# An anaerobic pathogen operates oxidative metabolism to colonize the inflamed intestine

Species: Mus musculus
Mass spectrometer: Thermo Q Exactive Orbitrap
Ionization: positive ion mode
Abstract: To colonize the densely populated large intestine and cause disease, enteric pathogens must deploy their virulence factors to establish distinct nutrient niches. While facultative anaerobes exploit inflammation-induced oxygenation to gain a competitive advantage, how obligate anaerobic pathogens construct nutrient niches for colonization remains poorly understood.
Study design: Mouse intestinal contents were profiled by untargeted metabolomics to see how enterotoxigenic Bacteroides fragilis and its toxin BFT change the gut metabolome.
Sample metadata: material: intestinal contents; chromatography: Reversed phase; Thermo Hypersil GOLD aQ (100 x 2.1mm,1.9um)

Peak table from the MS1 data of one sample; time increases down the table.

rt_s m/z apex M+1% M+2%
458 449.0019 1.0e6 - -
458 715.3699 8.2e5 75 -
459 74.0964 8.1e5 - -
459 428.2745 2.4e6 41 -
459 118.0863 1.6e6 - -
459 279.1705 2.2e6 17 -
459 330.2389 1.6e6 16 -
459 267.1593 1.2e6 18 -
463 118.0862 1.8e6 - -
463 275.8388 9.0e5 38 -
464 473.2539 8.0e5 49 -
464 74.0964 9.3e5 - -
464 110.5655 9.1e5 - -
464 221.6388 7.8e6 25 -
464 883.5328 1.5e6 50 15
464 464.2521 1.3e6 34 -
465 476.3067 8.1e5 25 -
467 83.0609 9.4e5 6 -
467 354.2081 4.1e6 36 -
467 378.1184 9.5e5 18 -
467 707.4089 9.1e5 36 -
469 118.0863 1.6e6 - -
469 258.2066 9.2e5 - -
470 565.1557 2.8e6 27 6
470 356.2056 3.3e6 34 -
470 711.4039 1.2e6 35 9
470 272.1130 8.4e5 13 -
471 252.0868 1.9e6 15 -
471 485.2903 1.5e6 49 -
472 484.2481 9.3e5 49 -
472 118.0862 1.8e6 - -
472 437.2652 1.9e6 49 -
472 74.0964 8.5e5 - -
473 555.2521 6.6e6 25 8
473 577.2340 4.5e6 22 8
473 342.2389 1.1e6 20 -
473 118.0862 1.8e6 - -
474 349.1508 1.2e6 16 -
475 382.2229 8.5e5 41 -
475 256.1181 8.0e5 14 -
476 321.2174 9.0e5 19 -
476 211.1331 1.0e6 - -
478 359.2289 1.2e6 18 -
478 332.2180 9.0e5 16 -
478 488.2686 1.2e6 62 -
479 650.6889 2.4e6 103 -
479 488.5193 1.2e6 - -
481 459.1797 5.1e6 22 4
481 481.1618 2.4e6 18 3
481 118.0862 1.9e6 - -
481 316.2232 1.3e6 14 -
481 323.1946 1.0e6 - -
481 645.3821 5.3e6 31 6
481 667.3640 1.1e6 29 8
482 374.2287 1.3e6 18 -
482 297.1447 1.4e6 17 -
482 467.2797 1.3e6 47 -
482 311.8555 1.2e6 53 -
482 535.1450 1.1e6 23 7
483 332.2181 1.1e6 16 -
484 118.0862 1.7e6 - -
486 302.2076 2.2e6 15 -
486 211.1330 1.0e6 12 -
486 279.1705 2.1e6 16 -
486 118.0862 1.7e6 - -
487 493.9280 1.2e6 83 -
488 366.1814 9.0e5 20 -
489 442.2703 2.0e6 26 -
489 541.3388 1.1e6 32 7
489 584.3405 8.4e5 34 6
489 118.0862 1.7e6 - -
489 74.0964 1.2e6 6 -
490 451.2533 9.6e5 38 -
492 266.1388 9.2e5 - -
492 118.0862 1.7e6 - -
494 279.1704 9.9e5 14 -
494 338.7234 1.5e6 38 -
496 118.0862 1.7e6 - -
496 415.7528 9.6e5 36 -
498 374.2286 1.0e6 21 -
498 371.7448 1.4e6 39 -
499 700.3282 8.5e5 65 -
500 342.2389 9.9e5 19 -
501 162.0551 1.6e6 10 -
501 385.6211 1.5e6 34 -
501 432.2411 8.1e5 70 -
501 118.0862 1.7e6 - -
502 706.3300 8.8e5 60 -
502 697.8168 8.0e5 72 -
502 217.1073 3.0e6 - -
502 118.0862 1.6e6 - -
503 332.2181 1.6e6 17 3
503 548.6280 1.3e6 85 -
503 822.4382 8.9e5 100 -
503 217.1073 5.0e6 11 -
504 234.1338 2.9e6 10 -
504 118.0862 1.7e6 - -
504 262.1651 9.6e5 14 -
504 83.0609 9.4e5 - -
505 271.0602 3.0e6 16 -
